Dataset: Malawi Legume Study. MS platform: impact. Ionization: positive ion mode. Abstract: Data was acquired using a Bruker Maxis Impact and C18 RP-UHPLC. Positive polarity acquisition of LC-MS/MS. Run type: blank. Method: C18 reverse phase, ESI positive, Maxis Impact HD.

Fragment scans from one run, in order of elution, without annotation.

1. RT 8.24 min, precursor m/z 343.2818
[82.065,96]; [104.101,90]; [125.001,141]; [138.054,87]; [146.952,55]; [184.073,1000]; [185.074,113]; [198.118,61]; [239.240,64]; [262.831,61]; [264.267,453]; [265.278,174]; [309.265,96]; [341.210,58]; [341.656,93]

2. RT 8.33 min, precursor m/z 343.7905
[86.099,82]; [95.085,48]; [109.101,40]; [124.999,138]; [163.072,40]; [183.046,40]; [184.072,1000]; [185.077,134]; [239.233,42]; [247.236,36]; [250.252,33]; [264.064,73]; [264.270,650]; [265.269,159]; [285.180,46]; [336.284,42]

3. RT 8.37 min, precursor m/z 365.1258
[190.906,935]; [191.114,1000]; [226.954,774]; [264.266,613]; [363.151,677]

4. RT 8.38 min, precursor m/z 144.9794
[85.037,28]; [121.965,1000]; [131.960,147]; [142.978,29]; [144.980,170]

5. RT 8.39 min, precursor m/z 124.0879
[83.061,41]; [84.042,15]; [116.964,12]; [124.087,1000]

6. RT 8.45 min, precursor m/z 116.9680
[92.949,1000]; [94.944,622]; [110.959,578]

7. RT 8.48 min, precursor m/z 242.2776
[134.069,1000]; [210.899,606]; [219.991,970]; [223.205,697]

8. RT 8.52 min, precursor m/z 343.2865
[85.101,149]; [105.037,74]; [184.071,990]; [233.053,74]; [247.240,78]; [250.257,68]; [256.257,100]; [256.853,97]; [264.268,1000]; [265.253,91]; [265.270,139]; [284.808,61]; [319.052,74]; [325.246,61]; [341.159,55]; [341.237,113]; [341.268,78]

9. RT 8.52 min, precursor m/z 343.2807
[80.947,59]; [124.998,69]; [135.117,48]; [137.124,76]; [143.011,53]; [147.080,46]; [162.103,61]; [167.991,56]; [184.073,1000]; [185.082,150]; [207.132,53]; [233.875,46]; [239.234,76]; [256.264,153]; [264.270,397]; [265.274,102]; [296.946,64]; [302.832,46]; [320.195,81]; [341.184,48]; [341.224,148]; [341.269,142]

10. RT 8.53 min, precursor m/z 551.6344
[91.037,53]; [125.095,47]; [185.984,51]; [237.240,62]; [264.938,60]; [296.335,111]; [298.304,49]; [298.348,304]; [300.319,51]; [302.058,47]; [308.990,62]; [340.784,69]; [345.232,60]; [367.778,49]; [376.394,80]; [395.407,78]; [416.320,106]; [516.956,67]; [544.159,53]; [548.413,82]; [549.414,91]; [551.635,1000]

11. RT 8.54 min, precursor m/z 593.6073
[90.977,55]; [169.035,50]; [174.024,110]; [267.290,58]; [282.285,88]; [291.233,50]; [309.333,123]; [310.252,80]; [310.313,1000]; [310.762,55]; [311.308,188]; [312.320,55]; [327.342,198]; [328.343,133]; [338.348,85]; [349.243,70]; [376.343,68]; [480.754,60]; [509.698,73]; [590.418,93]; [591.505,73]; [593.602,667]

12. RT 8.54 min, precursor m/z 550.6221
[123.041,27]; [165.090,27]; [184.896,74]; [186.124,30]; [195.001,25]; [212.240,25]; [244.025,28]; [282.281,28]; [296.329,27]; [298.347,42]; [299.346,23]; [343.222,33]; [396.411,25]; [429.019,31]; [525.405,31]; [531.349,59]; [532.780,28]; [546.862,29]; [548.046,48]; [548.410,25]; [548.504,28]; [550.629,1000]

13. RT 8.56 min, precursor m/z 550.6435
[124.016,255]; [216.919,347]; [251.184,245]; [261.022,235]; [284.829,214]; [288.979,265]; [295.287,377]; [298.347,1000]; [299.349,296]; [344.143,326]; [378.401,275]; [379.012,214]; [384.742,265]; [389.362,235]; [404.962,265]; [413.741,235]; [490.505,235]; [491.377,347]; [507.380,418]; [531.405,214]; [547.016,245]; [547.512,286]

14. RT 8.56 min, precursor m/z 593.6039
[90.977,51]; [104.105,67]; [158.122,78]; [247.091,82]; [274.106,51]; [281.129,73]; [309.328,144]; [310.311,1000]; [311.317,346]; [313.319,62]; [317.125,58]; [325.221,71]; [327.333,200]; [328.305,58]; [338.348,64]; [426.740,49]; [426.937,47]; [455.342,75]; [576.578,47]; [577.260,58]; [591.310,49]; [593.605,424]

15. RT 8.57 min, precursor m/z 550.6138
[111.117,150]; [123.041,185]; [154.992,133]; [191.062,277]; [216.923,162]; [236.140,214]; [282.300,162]; [295.281,156]; [298.346,1000]; [299.307,208]; [299.355,347]; [300.294,220]; [326.303,139]; [376.399,139]; [377.406,133]; [425.141,139]; [459.202,144]; [510.048,185]; [536.654,150]; [547.257,133]; [548.390,144]; [548.636,295]

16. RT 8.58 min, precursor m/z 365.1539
[98.101,247]; [109.101,343]; [158.963,863]; [184.887,1000]; [224.066,356]; [226.956,301]; [243.093,260]; [252.878,329]; [281.168,343]; [295.012,288]; [320.823,370]; [328.133,356]; [363.210,315]; [363.223,452]

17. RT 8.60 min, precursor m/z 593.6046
[90.973,117]; [124.087,71]; [179.009,68]; [181.021,71]; [184.069,68]; [252.880,68]; [281.207,105]; [305.014,80]; [309.324,324]; [310.268,114]; [310.310,1000]; [311.319,287]; [312.328,68]; [327.334,336]; [328.343,133]; [355.071,111]; [368.656,80]; [523.299,65]; [590.231,93]; [590.545,86]; [591.311,114]; [591.377,120]

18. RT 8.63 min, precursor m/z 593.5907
[180.043,58]; [184.074,79]; [215.144,49]; [216.924,44]; [309.328,181]; [310.309,1000]; [311.312,202]; [312.337,41]; [327.337,183]; [328.349,69]; [335.165,53]; [337.349,38]; [355.380,49]; [399.157,41]; [402.768,49]; [465.222,56]; [555.774,39]; [563.438,43]; [590.515,38]; [590.553,36]; [591.343,38]; [591.399,41]

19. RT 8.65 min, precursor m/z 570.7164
[80.948,96]; [117.093,234]; [215.071,92]; [236.231,110]; [251.118,83]; [273.185,83]; [284.282,138]; [310.216,105]; [312.332,105]; [313.006,133]; [313.205,92]; [342.214,119]; [342.769,193]; [344.993,101]; [352.856,188]; [389.263,138]; [447.243,119]; [447.312,110]; [568.383,133]; [568.421,110]; [568.560,248]; [570.715,1000]

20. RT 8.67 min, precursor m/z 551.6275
[175.135,35]; [176.141,52]; [184.864,34]; [199.056,31]; [223.062,37]; [262.193,38]; [273.036,35]; [285.947,31]; [298.320,32]; [298.349,84]; [299.320,37]; [299.354,58]; [311.299,40]; [371.753,47]; [384.730,31]; [398.049,31]; [402.730,38]; [402.802,31]; [476.000,46]; [482.861,69]; [535.417,38]; [551.632,1000]

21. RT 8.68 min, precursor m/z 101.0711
[97.512,53]; [101.071,1000]

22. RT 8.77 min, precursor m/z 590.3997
[158.967,99]; [173.968,109]; [175.137,112]; [184.886,304]; [284.809,79]; [310.310,1000]; [311.276,83]; [311.308,86]; [327.334,132]; [340.778,86]; [352.904,89]; [360.797,89]; [367.217,83]; [389.241,99]; [487.699,102]; [543.187,89]; [544.616,89]; [587.547,383]; [588.377,132]; [588.427,139]; [588.550,376]; [590.404,561]

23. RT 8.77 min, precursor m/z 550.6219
[108.084,164]; [159.975,124]; [175.039,158]; [182.093,153]; [216.920,243]; [220.948,124]; [252.868,136]; [259.897,181]; [280.230,158]; [296.828,147]; [298.347,1000]; [299.340,198]; [361.055,119]; [371.113,141]; [376.393,237]; [431.164,136]; [529.469,169]; [545.095,119]; [546.909,282]; [547.217,124]; [547.256,158]; [548.416,254]

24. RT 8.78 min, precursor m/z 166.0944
[120.045,71]; [120.972,50]; [123.098,62]; [124.086,1000]; [125.090,56]; [149.075,71]; [166.097,813]

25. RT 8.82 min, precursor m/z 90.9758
[88.005,1000]; [88.999,875]

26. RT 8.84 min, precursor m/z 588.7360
[89.059,479]; [117.089,729]; [133.101,666]; [184.885,916]; [191.899,500]; [215.147,646]; [251.000,500]; [282.881,458]; [284.811,479]; [285.799,437]; [310.308,458]; [337.995,541]; [360.259,479]; [447.308,562]; [475.984,541]; [527.512,687]; [531.265,437]; [544.934,500]; [558.008,1000]; [574.909,437]; [585.898,771]; [586.049,521]

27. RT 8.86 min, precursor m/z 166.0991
[108.067,52]; [124.087,1000]; [125.081,134]; [148.088,134]; [149.030,79]; [166.099,729]

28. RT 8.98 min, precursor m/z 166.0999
[107.062,47]; [109.027,67]; [124.085,564]; [125.056,47]; [125.075,127]; [138.093,55]; [149.082,40]; [161.839,47]; [166.096,1000]

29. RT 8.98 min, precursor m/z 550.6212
[80.950,27]; [117.961,14]; [120.974,23]; [164.921,18]; [190.900,21]; [281.293,18]; [283.305,15]; [285.812,21]; [298.348,118]; [299.344,19]; [352.813,17]; [363.058,17]; [380.907,24]; [383.004,15]; [384.744,24]; [390.987,14]; [448.279,18]; [463.705,14]; [545.692,14]; [547.488,14]; [548.393,27]; [550.627,1000]

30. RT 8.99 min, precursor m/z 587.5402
[117.089,58]; [140.062,58]; [175.136,56]; [179.115,60]; [204.080,58]; [213.093,65]; [216.928,97]; [226.960,132]; [264.263,146]; [331.222,65]; [352.794,60]; [439.114,70]; [450.850,67]; [475.994,67]; [495.026,56]; [541.340,63]; [543.346,67]; [558.030,100]; [565.387,72]; [584.383,74]; [585.462,88]; [587.545,1000]
